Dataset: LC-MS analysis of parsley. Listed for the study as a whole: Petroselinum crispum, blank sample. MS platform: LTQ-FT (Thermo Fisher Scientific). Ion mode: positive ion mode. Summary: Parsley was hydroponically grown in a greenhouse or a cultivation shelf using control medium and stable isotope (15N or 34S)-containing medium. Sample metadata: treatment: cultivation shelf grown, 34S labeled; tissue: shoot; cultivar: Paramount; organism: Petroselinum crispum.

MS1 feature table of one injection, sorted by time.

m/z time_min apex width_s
751.285 28.20 1.1e5 21
1116.374 28.20 1.1e5 25
527.104 28.20 9.7e4 49
1080.492 28.20 9.6e4 12
721.294 28.20 9.5e4 11
898.369 28.20 9.2e4 9
259.081 28.20 8.4e4 15
880.251 28.20 7.9e4 21
1087.427 28.20 7.7e4 25
551.210 28.20 7.7e4 11
851.297 28.20 7.7e4 15
517.212 28.20 7.3e4 17
905.360 28.20 7.2e4 15
733.266 28.20 6.2e4 25
754.366 28.20 6.1e4 9
382.119 28.20 6.0e4 15
728.787 28.20 5.7e4 23
445.228 28.20 2.8e4 11
675.750 28.20 2.7e4 32
595.206 28.20 2.3e4 32
843.096 28.25 4.4e4 75
374.133 28.25 4.2e4 19
962.243 28.25 3.8e4 42
516.974 28.25 3.3e4 74
399.185 28.25 2.9e4 19
455.083 28.25 2.8e4 27
528.107 28.33 2.8e4 39
473.186 28.41 1.3e5 18
490.212 28.41 1.1e5 18
430.206 28.41 9.2e4 18
530.258 28.41 7.1e4 15
468.185 28.41 4.2e4 14
382.206 28.41 2.5e4 39
339.091 28.41 2.0e4 21
638.264 28.47 1.4e5 15
511.142 28.47 9.9e4 15
512.247 28.47 7.9e4 13
495.168 28.47 4.5e4 13
526.227 28.52 9.9e4 19
482.201 28.52 9.6e4 16
418.170 28.52 5.5e4 13
378.175 28.52 3.9e4 24
622.227 28.52 3.4e4 16
600.228 28.52 2.6e4 16
457.189 28.58 5.4e4 41
382.170 28.63 8.9e4 17
751.249 28.63 3.7e4 10
677.021 28.63 3.1e4 109
672.270 28.68 6.9e4 13
616.155 28.68 5.8e4 14
628.246 28.68 4.5e4 13
339.128 28.68 2.8e4 37
525.144 28.72 2.0e5 14
883.290 28.72 1.9e5 14
936.200 28.72 1.9e5 14
907.248 28.72 1.6e5 14
611.178 28.72 1.5e5 20
340.160 28.72 1.3e5 20
642.108 28.72 1.2e5 20
643.114 28.72 1.0e5 20
571.185 28.72 9.6e4 14
317.084 28.72 9.4e4 20
469.109 28.72 6.3e4 14
763.201 28.72 5.9e4 14
900.320 28.72 5.5e4 14
613.151 28.72 5.4e4 23
613.693 28.72 2.7e4 53
479.102 28.76 1.8e5 14
231.050 28.76 1.4e5 20
776.166 28.76 1.1e5 23
461.099 28.76 5.8e4 14
964.826 28.76 5.1e4 122
910.247 28.76 4.8e4 11
290.087 28.76 4.6e4 14
631.164 28.76 4.4e4 17
1122.357 28.76 3.3e4 46
559.220 28.76 2.6e4 14
563.835 28.76 2.2e4 55
638.264 28.85 1.3e5 13
473.187 28.85 1.1e5 15
666.280 28.85 7.0e4 15
511.141 28.85 5.5e4 15
962.249 28.85 4.6e4 17
747.089 28.85 3.0e4 100
612.647 28.85 2.8e4 75
1124.110 28.85 2.8e4 68
550.248 28.91 9.0e4 19
530.258 28.91 7.7e4 22
814.332 28.91 3.9e4 11
561.202 28.91 2.8e4 34
526.227 28.97 2.0e5 17
166.086 28.97 2.0e5 23
462.233 28.97 1.6e5 23
518.222 28.97 7.4e4 17
207.113 28.97 7.1e4 20
662.300 28.97 5.2e4 14
547.249 28.97 5.0e4 11
616.258 28.97 3.4e4 14
560.324 28.97 2.2e4 66
610.570 28.97 2.2e4 65
482.201 29.04 2.1e5 14
476.212 29.04 1.0e5 14
382.170 29.04 6.7e4 17
384.115 29.09 1.1e5 17
342.212 29.14 3.3e4 55
335.109 29.14 3.2e4 47
432.149 29.14 3.2e4 17
672.271 29.18 7.8e4 11
361.149 29.18 6.1e4 19
378.175 29.18 4.2e4 17
297.154 29.18 3.2e4 20
314.180 29.18 3.1e4 14
746.276 29.18 2.7e4 8
693.200 29.18 2.1e4 15
497.113 29.22 1.1e5 14
340.160 29.22 9.9e4 17
611.178 29.22 8.1e4 17
936.204 29.22 6.4e4 11
907.245 29.22 6.2e4 17
883.291 29.22 5.4e4 11
479.104 29.22 5.3e4 14
278.095 29.22 5.2e4 17
571.187 29.22 4.3e4 21
390.047 29.22 4.2e4 20
389.040 29.22 3.6e4 20
290.086 29.22 3.4e4 14
365.065 29.22 2.9e4 23
319.136 29.22 2.6e4 37
294.155 29.22 2.4e4 11
666.281 29.25 1.5e5 14
525.144 29.25 6.9e4 14
517.214 29.25 4.5e4 14
649.250 29.25 4.1e4 14
613.154 29.25 3.7e4 14
355.147 29.25 2.7e4 20
629.156 29.25 2.6e4 11
372.186 29.28 8.4e4 17
659.274 29.28 7.1e4 13
308.133 29.28 5.4e4 17
687.208 29.28 3.8e4 27
559.151 29.28 2.2e4 11
676.301 29.33 4.6e4 11
532.223 29.33 3.3e4 15
697.228 29.33 2.5e4 14
393.116 29.33 2.5e4 13
335.133 29.37 3.3e4 59
353.144 29.37 3.2e4 52
457.193 29.49 2.9e4 13
493.190 29.54 6.5e4 16
432.149 29.54 3.9e4 16
510.218 29.54 3.0e4 19
355.149 29.59 2.2e4 17
675.306 29.65 1.4e5 17
311.135 29.65 6.2e4 32
532.225 29.65 2.8e4 13
717.315 29.65 2.6e4 17
403.136 29.70 1.3e5 23
410.238 29.70 7.5e4 17
329.159 29.70 6.2e4 17
746.380 29.70 5.0e4 17
751.332 29.70 4.8e4 17
387.162 29.70 4.3e4 23
767.306 29.70 3.9e4 13
964.826 29.77 2.3e4 58
497.222 29.94 1.0e5 32
250.128 29.94 4.5e4 21
328.160 29.94 4.2e4 35
479.212 29.94 4.1e4 17
514.249 29.94 3.1e4 15
220.118 30.01 1.4e5 36
711.196 30.01 4.0e4 25
298.149 30.01 2.5e4 39
347.169 30.07 6.7e4 38
729.210 30.07 3.3e4 40
746.233 30.07 2.7e4 26
576.086 30.07 2.3e4 29
362.127 30.18 3.4e4 33
457.227 30.18 2.6e4 48
625.174 30.18 2.6e4 31
345.101 30.18 2.1e4 16
450.161 30.25 3.4e4 37
506.187 30.25 2.9e4 21
494.186 30.35 1.4e5 22
477.160 30.35 4.1e4 25
515.116 30.35 3.2e4 18
425.202 30.35 2.2e4 21
281.159 30.49 3.4e4 34
368.228 30.49 3.3e4 30
366.211 30.56 7.2e4 29
614.739 30.68 2.6e4 48
748.646 30.68 2.3e4 12
321.081 30.72 1.9e5 36
413.202 30.72 1.7e5 27
451.120 30.72 1.1e5 19
889.318 30.72 1.1e5 12
751.248 30.72 1.0e5 12
878.234 30.72 6.5e4 12
693.317 30.72 5.8e4 12
863.276 30.72 5.7e4 30
458.222 30.72 4.9e4 33
677.177 30.72 4.6e4 12
847.303 30.72 4.1e4 20
512.082 30.72 3.7e4 16
575.218 30.72 3.6e4 27
849.282 30.72 3.5e4 30
435.146 30.72 3.1e4 12
204.086 30.72 2.7e4 72
395.155 30.72 2.5e4 33
561.197 30.88 2.6e4 28
612.648 30.88 2.3e4 27
631.256 30.92 1.5e5 18
319.136 30.92 1.3e5 24
593.301 30.92 9.7e4 14
350.065 30.92 4.2e4 22
386.202 30.92 4.2e4 18
615.284 30.92 3.5e4 14
358.207 30.92 3.4e4 30
843.095 30.92 3.3e4 53
321.112 30.92 2.5e4 17
726.337 30.96 2.0e5 24
709.311 30.96 1.5e5 22
763.228 30.96 8.1e4 20
747.265 30.96 5.1e4 24
733.266 30.96 3.0e4 18
798.360 30.96 2.7e4 20
747.089 30.96 2.4e4 47
731.292 30.96 2.3e4 14
677.177 31.00 2.8e4 12
1124.117 31.00 2.6e4 20
967.420 31.00 2.1e4 51
879.224 31.06 4.0e4 15
650.226 31.06 3.4e4 13
528.166 31.06 3.4e4 18
962.247 31.06 3.0e4 158
562.073 31.06 2.7e4 97
677.018 31.06 2.2e4 52
675.751 31.06 2.1e4 56
429.196 31.12 7.2e4 16
474.254 31.16 2.1e5 20
467.152 31.16 1.8e5 20
504.206 31.16 7.1e4 16
451.178 31.16 5.3e4 20
353.133 31.16 2.0e4 17
411.113 31.22 4.8e4 29
458.139 31.22 3.9e4 35
488.197 31.22 2.8e4 24
425.092 31.27 9.6e4 15
502.176 31.27 6.7e4 15
485.150 31.27 2.6e4 15
623.181 31.41 1.4e5 20
640.207 31.41 3.4e4 27
478.153 31.41 2.3e4 24
326.144 31.46 6.3e4 32
413.201 31.46 3.9e4 27
655.184 31.46 2.7e4 17
347.074 31.46 2.4e4 17
249.060 31.46 2.1e4 41
629.170 31.52 1.2e5 36
542.206 31.61 5.4e4 21
394.145 31.61 3.9e4 36
626.190 31.61 3.1e4 21
477.124 31.69 6.7e4 32
375.127 31.69 2.4e4 48
366.212 31.69 2.2e4 32
474.172 31.78 5.8e4 20
407.095 31.87 7.2e4 19
206.045 31.87 5.3e4 17
386.165 31.87 4.6e4 34
414.196 31.87 3.5e4 22
384.186 31.87 3.1e4 27
457.228 31.87 3.1e4 27
988.390 31.87 2.1e4 17
655.279 31.87 2.0e4 17
468.208 31.95 3.4e4 37
489.135 31.95 2.6e4 31
433.170 32.02 3.6e4 37
724.301 32.06 3.7e4 11
745.227 32.06 3.0e4 11
729.257 32.06 2.2e4 19
509.224 32.11 2.9e4 14
710.358 32.15 2.1e5 14
369.152 32.15 1.2e5 23
746.242 32.15 6.9e4 14
447.094 32.15 3.5e4 23
185.117 32.15 2.7e4 23
400.081 32.15 2.6e4 14
750.206 32.15 2.5e4 32
675.750 32.15 2.0e4 67
339.129 32.20 3.5e4 16
377.084 32.20 2.5e4 32
498.248 32.20 2.2e4 19
356.155 32.20 2.2e4 20
525.217 32.26 1.2e5 31
611.160 32.34 2.1e5 27
527.233 32.34 3.5e4 77
378.139 32.39 4.0e4 32
544.159 32.47 4.8e4 32
321.081 32.47 3.0e4 37
471.207 32.56 1.5e5 31
413.201 32.56 9.2e4 24
354.118 32.56 7.2e4 18
430.227 32.56 4.4e4 20
486.158 32.56 3.0e4 18
378.176 32.56 2.7e4 20
361.149 32.64 5.7e4 33
281.159 32.64 3.9e4 28
281.098 32.64 2.7e4 25
442.191 32.73 8.8e4 31
339.092 32.73 8.6e4 39
1120.601 32.73 2.2e4 48
639.210 32.81 1.4e5 17
309.164 32.81 1.3e5 19
231.050 32.81 8.9e4 32
694.311 32.81 7.9e4 14
978.249 32.81 6.9e4 14
481.192 32.81 5.2e4 21
386.201 32.81 4.3e4 19
517.718 32.81 3.8e4 24
403.055 32.81 3.5e4 32
403.159 32.81 2.8e4 8
273.096 32.81 2.5e4 29
967.430 32.81 2.5e4 19
438.196 32.81 2.4e4 34
370.170 32.81 2.0e4 11
497.113 32.86 1.7e5 17
249.060 32.86 1.5e5 32
354.175 32.86 1.3e5 32
539.160 32.86 1.3e5 17
479.102 32.86 1.2e5 14
670.139 32.86 9.8e4 17
331.099 32.86 8.4e4 32
671.146 32.86 6.9e4 17
925.335 32.86 6.8e4 11
599.218 32.86 6.0e4 14
949.296 32.86 5.5e4 20
404.063 32.86 4.9e4 35
641.182 32.86 4.2e4 32
290.087 32.86 3.8e4 32
644.186 32.86 3.7e4 14
963.288 32.86 3.6e4 14
786.164 32.86 3.4e4 59
662.283 32.86 3.3e4 24
498.250 32.86 3.2e4 19
659.196 32.86 3.1e4 29
490.131 32.86 3.1e4 11
515.123 32.86 2.9e4 14
614.737 32.86 2.9e4 32
612.647 32.86 2.2e4 46
563.833 32.86 2.0e4 116
503.185 32.91 9.0e4 17
561.195 32.91 2.6e4 19
959.686 32.91 2.4e4 55
647.276 32.96 1.8e5 15
664.302 32.96 4.6e4 15
529.249 32.96 2.6e4 29
372.128 32.96 2.6e4 29
758.307 33.01 1.4e5 31
485.222 33.01 4.4e4 22
562.073 33.01 3.0e4 67
366.212 33.01 2.3e4 23
794.188 33.01 2.2e4 25
703.286 33.06 2.0e4 25
963.301 33.12 2.4e4 15
640.205 33.12 2.1e4 15
454.190 33.17 5.8e4 18
379.081 33.17 3.4e4 35
733.286 33.17 2.1e4 18
609.238 33.22 1.2e5 31
741.286 33.22 3.8e4 24
513.207 33.26 1.2e5 17
471.126 33.26 7.2e4 28
325.185 33.26 6.5e4 21
779.232 33.26 3.2e4 24
455.152 33.26 2.0e4 27
559.186 33.32 6.7e4 19
882.359 33.32 5.8e4 16
576.211 33.32 3.3e4 19
301.128 33.32 3.1e4 21
356.155 33.38 5.0e4 21
318.154 33.38 3.3e4 16
543.218 33.46 1.1e5 31
339.128 33.46 8.5e4 21
667.851 33.46 6.8e4 22
377.084 33.46 5.6e4 21
505.218 33.46 5.0e4 16
384.187 33.46 2.9e4 37
489.137 33.53 7.8e4 33
473.161 33.53 3.0e4 28
397.149 33.53 2.1e4 28
623.209 33.61 6.7e4 17
773.211 33.61 5.2e4 17
567.256 33.61 3.5e4 22
516.974 33.61 2.7e4 207
188.070 33.68 1.6e5 23
585.264 33.68 1.5e5 18
555.290 33.68 1.3e5 18
593.196 33.68 9.6e4 18
449.107 33.68 5.1e4 28
553.275 33.68 4.0e4 27
246.124 33.68 2.6e4 23
